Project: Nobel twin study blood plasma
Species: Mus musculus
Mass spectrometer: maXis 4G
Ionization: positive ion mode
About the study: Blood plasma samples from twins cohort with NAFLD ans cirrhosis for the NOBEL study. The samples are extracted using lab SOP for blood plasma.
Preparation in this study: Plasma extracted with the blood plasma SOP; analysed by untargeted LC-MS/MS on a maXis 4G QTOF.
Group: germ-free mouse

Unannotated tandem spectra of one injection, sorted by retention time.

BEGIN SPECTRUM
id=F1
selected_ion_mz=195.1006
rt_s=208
              m/z (Th) relative abundance (%)
              195.1008                    100
              181.9760                      5
              170.0171                      4
              153.9510                     11
              152.9742                      4
              135.0478                     15
              109.9586                     11
               97.0661                      4
               97.0209                      5
               80.0071                      5
END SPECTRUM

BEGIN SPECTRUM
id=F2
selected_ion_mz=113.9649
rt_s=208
              m/z (Th) relative abundance (%)
              113.9639                    100
              100.0063                     13
               95.0126                      9
               92.0021                     31
               91.0307                     13
               91.0008                      8
               90.9485                     26
               81.9956                     15
               81.9380                     11
END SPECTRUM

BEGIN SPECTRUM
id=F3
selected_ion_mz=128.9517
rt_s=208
              m/z (Th) relative abundance (%)
              128.9532                    100
              118.9460                     24
              116.0331                     30
              111.0857                     28
              105.0419                     29
               99.0312                     26
               98.9385                     23
               87.0838                     22
               85.0755                     24
               84.9606                     24
END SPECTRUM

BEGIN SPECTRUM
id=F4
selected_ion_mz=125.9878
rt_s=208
              m/z (Th) relative abundance (%)
              120.9768                      4
              117.0080                      6
              116.0041                      8
              113.0426                      7
              112.0292                      9
              109.0620                     14
              105.0220                      9
              102.9721                     25
               95.0482                      7
               84.9616                    100
END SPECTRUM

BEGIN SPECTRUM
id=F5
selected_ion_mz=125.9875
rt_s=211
              m/z (Th) relative abundance (%)
              124.0466                      5
              115.0251                      5
              113.0631                      5
              111.0414                      7
              109.0653                      8
              103.0211                      6
              102.0422                      6
               97.0691                      7
               84.9610                    100
               79.0183                     10
END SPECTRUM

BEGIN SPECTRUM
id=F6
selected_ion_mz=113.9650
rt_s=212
              m/z (Th) relative abundance (%)
              113.9646                    100
              112.0460                     14
              108.0131                      9
              105.9412                     11
               97.0662                     26
               92.0019                      9
               91.0017                     19
               90.9485                     23
               82.0031                     10
END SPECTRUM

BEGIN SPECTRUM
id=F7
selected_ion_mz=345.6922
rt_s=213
              m/z (Th) relative abundance (%)
              323.0373                     14
              318.8321                     10
              289.7113                     11
              258.1767                     10
              232.0113                     10
              203.0246                     12
              172.1006                     14
              171.1020                    100
              166.0626                     10
              164.0389                      9
END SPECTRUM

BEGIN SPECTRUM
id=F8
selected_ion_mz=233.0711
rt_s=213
              m/z (Th) relative abundance (%)
              205.0727                     97
              195.0028                     37
              191.9693                     39
              168.9611                     36
              164.9824                     57
              161.0533                     49
              161.0162                     40
              147.0361                    100
              139.1119                     35
              113.9681                     59
END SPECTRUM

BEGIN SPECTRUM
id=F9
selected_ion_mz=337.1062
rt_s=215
              m/z (Th) relative abundance (%)
              337.1064                    100
              294.1544                     21
              256.0797                     18
              238.0637                     15
              237.1381                     23
              205.1041                     15
              195.0912                     17
              189.0502                     15
              129.1019                     16
              117.0349                     29
END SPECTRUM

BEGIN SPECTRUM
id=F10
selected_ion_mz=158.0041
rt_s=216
              m/z (Th) relative abundance (%)
              158.0056                     30
              146.9605                      9
              135.9469                     10
              133.9785                      6
              128.9529                     24
              125.0051                     57
              116.9771                     31
              106.9939                    100
               99.0472                      6
               97.0088                      8
END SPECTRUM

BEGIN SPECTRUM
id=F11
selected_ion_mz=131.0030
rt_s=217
              m/z (Th) relative abundance (%)
              131.0017                     28
              122.0183                     25
              120.0239                     49
              113.9656                     24
              106.9897                     32
              102.0179                     40
               99.0089                     21
               97.0080                     83
               84.0165                     19
               78.9988                    100
END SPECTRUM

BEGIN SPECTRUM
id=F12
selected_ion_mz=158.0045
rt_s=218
              m/z (Th) relative abundance (%)
              158.0040                     50
              146.9628                     12
              143.0161                      5
              135.9494                      8
              128.9517                     10
              125.0040                     91
              117.9361                      5
              116.9786                     34
              106.9933                    100
               78.9977                      5
END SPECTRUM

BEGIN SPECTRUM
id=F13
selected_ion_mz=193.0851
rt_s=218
              m/z (Th) relative abundance (%)
              193.0852                    100
              176.0391                     13
              169.9639                     50
              167.0425                     14
              151.9518                     14
              149.9399                     15
              133.9617                     23
              109.9635                     13
              107.9599                     42
               99.0442                     23
END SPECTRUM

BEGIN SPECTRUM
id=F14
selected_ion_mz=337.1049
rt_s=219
              m/z (Th) relative abundance (%)
              337.1025                    100
              333.0842                     20
              302.0157                     24
              272.9688                     20
              258.0819                     25
              228.8868                     27
              171.0992                     28
              166.9822                     22
              151.0365                     25
              139.0132                     20
END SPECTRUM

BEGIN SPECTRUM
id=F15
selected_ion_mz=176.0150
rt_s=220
              m/z (Th) relative abundance (%)
              176.0145                     77
              159.0127                     16
              158.9710                     16
              158.0038                    100
              149.0151                     20
              131.0023                     40
              130.0069                     24
              125.0052                     41
              112.0319                     17
              106.9915                     15
END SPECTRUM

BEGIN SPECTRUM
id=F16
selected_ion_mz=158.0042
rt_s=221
              m/z (Th) relative abundance (%)
              158.0047                     33
              143.0161                      4
              134.9863                      5
              128.9531                      5
              125.0045                     53
              116.9777                     36
              106.9930                    100
               78.9982                     10
END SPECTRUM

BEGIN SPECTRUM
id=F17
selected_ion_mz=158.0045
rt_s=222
              m/z (Th) relative abundance (%)
              158.0034                     28
              135.9461                      5
              134.9863                      9
              125.0032                     81
              116.9777                     58
              106.9934                    100
               78.9988                     11
END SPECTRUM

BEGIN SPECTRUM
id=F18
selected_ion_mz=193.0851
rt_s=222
              m/z (Th) relative abundance (%)
              193.0837                    100
              171.9582                     10
              169.9478                      9
              164.9870                     13
              153.9500                     12
              153.0885                      7
              151.9524                     27
              135.0459                     26
              131.9752                      7
              107.9601                     10
END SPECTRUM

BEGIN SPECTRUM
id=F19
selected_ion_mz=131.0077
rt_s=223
              m/z (Th) relative abundance (%)
              122.0192                     27
              120.0237                     69
              113.9646                     19
              103.0195                     17
               97.0091                     73
               90.9038                     19
               88.9828                     53
               86.0176                     53
               80.9932                     25
               78.9990                    100
END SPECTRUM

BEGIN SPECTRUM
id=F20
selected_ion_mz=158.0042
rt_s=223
              m/z (Th) relative abundance (%)
              158.0037                     35
              128.9532                      5
              125.0038                     59
              116.9771                     24
              106.9935                    100
               97.0074                      7
               78.9985                      6
END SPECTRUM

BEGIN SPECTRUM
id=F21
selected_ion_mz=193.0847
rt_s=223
              m/z (Th) relative abundance (%)
              193.0847                    100
              187.9718                      7
              173.0592                      8
              169.9605                     19
              151.9492                     14
              150.0468                      7
              146.0625                      8
              135.0445                     24
              109.9611                      7
              107.9627                     42
END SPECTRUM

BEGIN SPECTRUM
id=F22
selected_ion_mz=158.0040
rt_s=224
              m/z (Th) relative abundance (%)
              158.0036                     41
              146.9614                      5
              143.0193                      4
              125.0044                     56
              116.9775                     36
              106.9931                    100
               97.0092                      7
               78.9982                      7
END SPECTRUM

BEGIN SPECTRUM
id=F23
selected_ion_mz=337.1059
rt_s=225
              m/z (Th) relative abundance (%)
              337.1040                    100
              319.9821                     11
              314.0996                     10
              296.0996                     12
              280.9633                      9
              245.0693                     12
              242.8452                     10
              202.9920                     10
              157.0693                     10
              143.9726                      9
END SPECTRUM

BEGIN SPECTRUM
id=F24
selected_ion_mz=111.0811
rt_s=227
              m/z (Th) relative abundance (%)
              111.0811                     20
               99.9479                      6
               99.0158                     32
               97.1077                      5
               96.0107                     51
               88.0061                     12
               87.0059                    100
               83.0752                      5
               79.0187                      5
               78.0012                     18
END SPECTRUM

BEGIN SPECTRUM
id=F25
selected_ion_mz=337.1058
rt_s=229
              m/z (Th) relative abundance (%)
              337.1047                    100
              335.2101                     10
              319.1515                      8
              319.0065                      8
              290.8992                      8
              281.9943                      9
              272.9402                      8
              256.1622                      7
              220.8327                      8
              167.0303                      7
END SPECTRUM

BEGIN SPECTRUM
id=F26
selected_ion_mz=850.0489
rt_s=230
              m/z (Th) relative abundance (%)
              850.0519                     27
              808.9987                     18
              807.9976                    100
              717.9913                      6
              542.9043                      6
              501.2593                      6
              299.9355                      8
              245.9349                      8
              228.9141                      8
              175.9906                      7
END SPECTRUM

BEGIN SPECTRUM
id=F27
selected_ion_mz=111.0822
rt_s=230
              m/z (Th) relative abundance (%)
              111.0815                     47
              109.0192                     10
              106.0142                     13
              105.0169                     22
               99.0140                     22
               97.0301                     17
               96.0106                    100
               88.0235                     16
               87.0055                     55
               78.0008                     10
END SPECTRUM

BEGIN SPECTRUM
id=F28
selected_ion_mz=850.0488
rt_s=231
              m/z (Th) relative abundance (%)
              850.0427                     11
              808.9990                     12
              808.0025                    100
              676.0457                      7
              675.9921                      6
              335.8585                      6
              328.9656                      6
              299.9315                      7
              243.9438                      5
              175.9880                      6
END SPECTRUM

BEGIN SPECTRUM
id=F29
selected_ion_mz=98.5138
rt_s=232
              m/z (Th) relative abundance (%)
               96.0115                     95
               87.0052                    100
               78.0011                     21
END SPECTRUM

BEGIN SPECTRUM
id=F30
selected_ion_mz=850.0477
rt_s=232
              m/z (Th) relative abundance (%)
              850.0470                     16
              808.9969                     17
              808.0677                     10
              807.9994                    100
              675.9880                     13
              319.9373                     16
              299.9305                     12
              297.9302                     11
              234.9651                     13
              154.9980                      9
END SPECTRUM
